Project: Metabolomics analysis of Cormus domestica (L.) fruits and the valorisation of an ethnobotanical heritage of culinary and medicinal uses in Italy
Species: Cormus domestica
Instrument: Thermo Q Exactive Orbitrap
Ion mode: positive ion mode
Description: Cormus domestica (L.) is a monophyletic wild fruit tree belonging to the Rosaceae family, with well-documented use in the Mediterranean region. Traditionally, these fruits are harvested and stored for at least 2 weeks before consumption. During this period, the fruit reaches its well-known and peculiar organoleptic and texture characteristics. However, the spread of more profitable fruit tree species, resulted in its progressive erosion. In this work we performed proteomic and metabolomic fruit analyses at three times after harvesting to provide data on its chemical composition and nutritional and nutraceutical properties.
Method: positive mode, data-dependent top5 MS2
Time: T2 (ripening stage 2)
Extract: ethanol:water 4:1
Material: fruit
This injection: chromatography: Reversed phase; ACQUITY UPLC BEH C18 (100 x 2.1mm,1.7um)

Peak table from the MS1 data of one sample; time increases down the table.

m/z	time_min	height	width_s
329.074	4.07	1.2e6	3
317.121	4.07	9.8e5	3
299.146	4.07	7.4e5	10
279.084	4.07	6.8e5	4
199.094	4.08	7.4e6	3
409.110	4.08	4.6e6	4
225.076	4.08	3.8e6	4
207.065	4.08	2.3e6	4
404.155	4.08	1.4e6	3
131.070	4.08	1.0e6	6
177.112	4.08	1.0e6	3
547.144	4.08	8.5e5	3
381.152	4.08	8.2e5	4
729.164	4.08	8.2e5	3
497.107	4.08	8.1e5	3
707.182	4.08	7.7e5	3
281.136	4.09	3.5e6	3
343.136	4.09	2.8e6	4
309.131	4.09	2.1e6	11
229.141	4.09	1.8e6	4
237.110	4.09	1.2e6	5
304.212	4.09	1.2e6	3
241.143	4.09	9.0e5	3
519.205	4.11	7.8e5	3
501.158	4.12	3.5e6	3
324.105	4.12	2.8e6	3
329.157	4.12	2.7e6	6
183.099	4.12	2.4e6	3
302.123	4.12	2.0e6	4
327.141	4.12	1.9e6	4
117.091	4.12	1.9e6	3
317.157	4.12	1.7e6	7
336.238	4.12	1.2e6	4
81.070	4.12	7.5e5	12
182.115	4.12	6.9e5	3
331.173	4.12	6.7e5	3
381.115	4.14	4.2e6	3
391.157	4.14	4.0e6	3
376.160	4.14	2.1e6	3
291.180	4.14	1.9e6	4
167.070	4.14	1.6e6	4
386.202	4.14	1.6e6	3
285.131	4.14	1.1e6	6
288.180	4.15	1.6e6	4
260.149	4.15	1.3e6	4
307.079	4.16	6.0e6	4
317.121	4.16	3.5e6	4
265.105	4.16	2.6e6	4
341.157	4.16	2.3e6	3
209.114	4.16	2.3e6	5
312.165	4.16	1.9e6	3
147.044	4.16	1.2e6	6
171.099	4.16	1.2e6	18
214.144	4.18	3.2e6	4
123.080	4.18	3.2e6	6
186.112	4.18	2.1e6	3
359.167	4.18	1.0e6	3
213.111	4.18	8.1e5	5
133.101	4.18	8.0e5	6
290.196	4.19	5.4e6	3
307.092	4.19	2.9e6	4
385.281	4.19	2.6e6	3
395.095	4.19	2.4e6	3
262.165	4.19	2.1e6	4
295.115	4.19	1.9e6	4
390.139	4.19	1.4e6	3
329.074	4.19	1.2e6	4
290.160	4.19	8.5e5	3
318.191	4.19	7.6e5	3
216.159	4.20	7.0e6	4
188.128	4.20	4.7e6	4
125.096	4.20	3.9e6	4
109.101	4.20	3.8e6	8
269.065	4.20	3.4e6	3
289.032	4.20	2.8e6	4
181.049	4.20	2.3e6	3
339.275	4.20	2.3e6	3
267.050	4.20	2.1e6	3
127.112	4.20	1.5e6	4
353.018	4.20	1.5e6	3
284.076	4.20	1.4e6	3
135.044	4.20	1.2e6	5
304.175	4.20	9.8e5	4
367.196	4.20	8.9e5	4
332.207	4.20	7.2e5	3
271.115	4.22	2.1e6	5
177.054	4.22	1.6e6	5
281.099	4.22	1.2e6	5
145.122	4.22	1.0e6	4
293.099	4.23	3.5e6	4
273.131	4.23	2.4e6	4
234.170	4.23	1.9e6	3
141.091	4.23	1.9e6	6
183.062	4.23	1.2e6	4
271.151	4.23	9.0e5	5
189.112	4.23	8.2e5	3
397.147	4.24	3.6e6	4
213.112	4.24	2.0e6	4
387.162	4.24	1.9e6	4
505.095	4.24	1.2e6	3
288.144	4.24	9.8e5	3
155.034	4.24	7.1e5	7
169.122	4.26	5.9e6	4
205.143	4.26	3.3e6	4
151.112	4.26	2.7e6	4
250.201	4.26	2.3e6	3
297.131	4.26	2.1e6	4
291.086	4.26	1.6e6	3
157.122	4.26	1.4e6	4
207.063	4.26	1.2e6	4
149.117	4.26	6.9e5	5
313.139	4.27	6.8e6	3
317.121	4.27	3.8e6	3
312.165	4.27	2.4e6	3
306.191	4.27	2.3e6	4
278.160	4.27	1.6e6	4
299.089	4.27	7.3e5	9
283.115	4.28	5.3e6	4
371.168	4.28	2.3e6	5
299.147	4.28	9.1e5	5
123.044	4.30	5.9e6	4
360.165	4.30	4.6e6	4
366.236	4.30	2.6e6	3
163.075	4.30	2.5e6	3
165.091	4.30	1.3e6	5
357.152	4.30	1.1e6	4
367.136	4.30	1.0e6	3
381.094	4.30	8.2e5	3
253.141	4.31	2.5e6	3
297.167	4.31	2.1e6	3
239.125	4.31	1.7e6	3
395.095	4.31	1.5e6	3
431.189	4.31	9.0e5	6
173.117	4.31	6.8e5	10
153.091	4.32	7.0e6	3
171.102	4.32	5.5e6	3
225.109	4.32	4.6e6	3
216.159	4.32	4.4e6	4
125.096	4.32	4.2e6	3
271.060	4.32	3.6e6	3
188.128	4.32	2.9e6	3
390.181	4.32	2.0e6	6
155.070	4.32	1.7e6	5
451.123	4.32	1.6e6	3
235.094	4.32	1.4e6	4
243.065	4.32	1.2e6	3
390.139	4.32	9.0e5	3
258.170	4.32	7.8e5	4
230.139	4.32	7.4e5	4
199.094	4.34	2.2e6	3
403.157	4.34	1.6e6	6
229.104	4.34	1.4e6	4
185.117	4.34	1.3e6	5
369.152	4.34	1.2e6	4
219.063	4.34	1.1e6	3
197.081	4.34	9.1e5	3
167.071	4.34	8.1e5	7
130.965	4.34	6.7e5	110
134.996	4.35	4.5e6	94
265.105	4.35	2.8e6	5
309.131	4.35	2.4e6	6
277.152	4.35	1.9e6	3
129.091	4.35	1.6e6	12
331.136	4.35	1.5e6	3
377.142	4.35	1.3e6	6
260.149	4.35	1.1e6	4
255.170	4.35	1.1e6	3
288.180	4.35	9.3e5	5
169.076	4.35	8.7e5	3
398.202	4.35	7.0e5	6
349.183	4.37	5.1e6	3
344.228	4.37	3.6e6	3
290.160	4.37	3.3e6	4
351.141	4.37	2.5e6	3
185.081	4.37	1.4e6	4
327.201	4.37	1.0e6	4
346.186	4.37	9.9e5	3
311.089	4.37	8.7e5	6
107.049	4.37	8.3e5	6
332.207	4.37	7.7e5	4
248.149	4.37	7.3e5	6
153.055	4.38	4.0e6	4
281.136	4.38	3.7e6	4
318.191	4.38	3.0e6	4
169.050	4.38	1.9e6	4
379.100	4.38	1.7e6	3
273.132	4.38	1.6e6	6
363.162	4.38	1.6e6	5
331.102	4.38	1.1e6	3
358.207	4.38	1.1e6	4
374.144	4.38	1.1e6	3
304.212	4.38	9.6e5	3
163.039	4.39	4.1e6	6
436.218	4.39	3.9e6	3
183.102	4.39	3.7e6	19
137.060	4.39	2.7e6	5
239.089	4.39	2.7e6	6
165.091	4.39	2.6e6	5
377.084	4.39	1.6e6	4
372.186	4.39	8.9e5	6
133.065	4.39	8.7e5	4
304.175	4.39	7.9e5	6
457.147	4.39	7.5e5	4
169.086	4.41	6.2e6	4
290.196	4.41	5.4e6	4
253.104	4.41	3.0e6	6
262.165	4.41	2.9e6	4
470.370	4.41	2.6e6	3
245.138	4.41	2.3e6	4
276.181	4.41	1.3e6	5
234.133	4.41	1.2e6	6
145.122	4.42	4.3e6	3
127.112	4.42	4.2e6	3
109.101	4.42	3.9e6	5
158.096	4.42	3.4e6	4
162.991	4.42	1.3e6	97
214.086	4.42	1.2e6	3
322.174	4.42	1.2e6	3
163.133	4.42	7.2e5	3
247.085	4.42	7.0e5	3
359.074	4.43	2.9e6	4
195.099	4.43	1.4e6	6
183.062	4.43	9.8e5	4
337.092	4.45	3.7e6	4
147.044	4.45	3.3e6	4
355.102	4.45	2.3e6	4
293.147	4.45	2.0e6	5
292.212	4.45	1.6e6	3
361.089	4.45	1.4e6	5
239.125	4.45	8.5e5	6
605.220	4.46	2.3e6	2
325.173	4.46	2.0e6	5
249.112	4.46	1.8e6	3
339.107	4.46	1.8e6	6
431.189	4.46	1.1e6	4
379.136	4.46	9.7e5	3
271.165	4.46	7.6e5	5
221.057	4.46	7.2e5	3
373.183	4.47	5.7e6	4
115.039	4.47	3.6e6	9
205.083	4.47	2.6e6	4
165.091	4.47	2.1e6	10
441.116	4.47	2.0e6	3
297.131	4.47	2.0e6	13
228.159	4.47	1.7e6	4
487.112	4.47	1.6e6	3
229.097	4.47	1.1e6	3
203.128	4.47	9.3e5	5
295.102	4.47	8.4e5	3
320.207	4.47	8.0e5	4
456.071	4.47	7.4e5	3
311.089	4.47	6.8e5	3
346.150	4.49	5.9e6	4
225.109	4.49	2.6e6	5
387.162	4.49	2.0e6	4
211.094	4.50	5.2e6	4
415.194	4.50	2.6e6	3
155.107	4.50	1.9e6	14
411.162	4.50	1.5e6	3
299.183	4.50	1.4e6	4
435.184	4.51	3.5e6	3
281.100	4.51	2.4e6	3
341.157	4.51	1.8e6	7
430.228	4.51	1.6e6	3
281.136	4.51	1.1e6	4
330.161	4.51	7.9e5	3
128.107	4.51	6.7e5	4
264.196	4.53	4.3e6	3
125.039	4.53	3.7e6	219
183.063	4.53	2.0e6	4
321.131	4.53	7.5e5	5
325.126	4.53	6.9e5	10
193.050	4.54	3.7e6	4
371.167	4.54	2.8e6	10
233.042	4.54	2.6e6	4
367.136	4.54	2.0e6	3
291.120	4.54	1.9e6	4
123.044	4.54	1.5e6	5
367.196	4.54	1.2e6	3
157.086	4.54	6.9e5	16
185.114	4.55	4.7e6	3
337.092	4.55	3.0e6	3
127.112	4.55	2.3e6	4
359.074	4.55	2.0e6	3
163.039	4.55	2.0e6	4
228.086	4.55	1.5e6	3
287.089	4.55	1.4e6	4
397.147	4.55	1.4e6	3
197.117	4.55	1.2e6	5
145.122	4.55	1.1e6	4
521.220	4.57	2.9e6	3
294.191	4.57	2.8e6	4
143.034	4.57	2.2e6	45
299.089	4.57	1.4e6	5
189.112	4.57	9.0e5	4
261.112	4.58	6.1e6	3
306.191	4.58	3.6e6	6
362.241	4.58	3.5e6	3
319.115	4.58	3.4e6	3
278.160	4.58	2.8e6	5
340.259	4.58	1.9e6	3
314.160	4.58	1.3e6	3
217.122	4.58	1.1e6	3
243.123	4.58	7.7e5	6
115.039	4.59	3.0e6	18
219.102	4.59	1.0e6	3
146.154	4.61	7.0e6	3
207.099	4.61	4.4e6	16
385.147	4.61	2.5e6	5
257.172	4.61	1.8e6	3
185.117	4.61	1.7e6	9
201.112	4.61	1.4e6	5
128.143	4.61	1.0e6	5
230.175	4.61	9.5e5	12
235.190	4.61	8.8e5	5
380.191	4.61	7.0e5	3
199.169	4.61	7.0e5	6
345.152	4.62	2.6e6	5
279.121	4.62	2.5e6	6
265.141	4.62	1.1e6	2
169.050	4.62	8.1e5	5
257.138	4.62	6.9e5	3
269.136	4.63	7.0e6	3
295.115	4.63	4.3e6	3
107.085	4.63	3.5e6	20
290.160	4.63	1.4e6	4
318.191	4.63	1.2e6	3
292.212	4.63	1.0e6	3
169.122	4.65	6.7e6	11
159.101	4.65	4.0e6	4
375.126	4.65	3.9e6	4
225.148	4.65	3.7e6	4
151.112	4.65	3.4e6	19
250.201	4.65	3.2e6	4
149.096	4.65	2.8e6	4
435.184	4.65	2.7e6	4
209.153	4.65	2.7e6	10
135.117	4.65	2.6e6	6
177.112	4.65	2.3e6	3
411.199	4.65	2.0e6	3
370.171	4.65	1.8e6	4
163.112	4.65	1.8e6	4
188.136	4.65	1.7e6	7
189.127	4.65	1.6e6	4
161.132	4.65	1.6e6	4
404.228	4.65	1.3e6	3
119.085	4.65	1.3e6	5
425.157	4.65	1.2e6	4
95.085	4.65	1.1e6	6
335.134	4.65	1.0e6	3
289.096	4.65	9.9e5	6
196.096	4.65	8.8e5	3
419.225	4.65	8.5e5	4
205.143	4.65	7.8e5	4
179.143	4.65	7.5e5	3
157.122	4.66	1.4e6	7
352.233	4.66	1.2e6	4
222.170	4.66	8.4e5	5
324.202	4.66	7.8e5	4
393.209	4.67	4.5e6	3
294.191	4.67	4.5e6	4
388.254	4.67	4.1e6	3
469.168	4.67	3.5e6	3
306.191	4.67	3.5e6	4
278.160	4.67	2.8e6	3
464.212	4.67	1.9e6	3
407.189	4.67	1.9e6	3
415.194	4.67	1.8e6	8
541.225	4.67	1.8e6	3
416.212	4.67	1.6e6	4
421.168	4.67	1.6e6	4
402.233	4.67	1.5e6	3
371.228	4.67	1.1e6	3
563.210	4.67	7.3e5	5
287.089	4.69	1.3e6	4
251.089	4.70	4.1e6	3
355.102	4.70	3.6e6	3
215.125	4.70	3.5e6	19
410.262	4.70	2.8e6	5
378.236	4.70	2.5e6	5
356.254	4.70	2.1e6	5
274.165	4.70	1.9e6	3
453.118	4.70	1.5e6	3
299.183	4.70	1.1e6	16
246.133	4.70	9.0e5	6
549.194	4.70	6.5e5	3
153.127	4.72	7.5e6	3
249.110	4.72	4.8e6	5
272.186	4.72	2.7e6	4
244.154	4.72	1.7e6	5
277.105	4.73	3.4e6	3
300.180	4.73	2.0e6	3
272.149	4.73	1.5e6	3
221.115	4.73	1.3e6	6
287.149	4.74	3.0e6	3
325.139	4.74	2.1e6	3
213.109	4.74	1.7e6	3
263.089	4.74	1.4e6	5
255.122	4.74	1.1e6	6
145.122	4.74	1.0e6	5
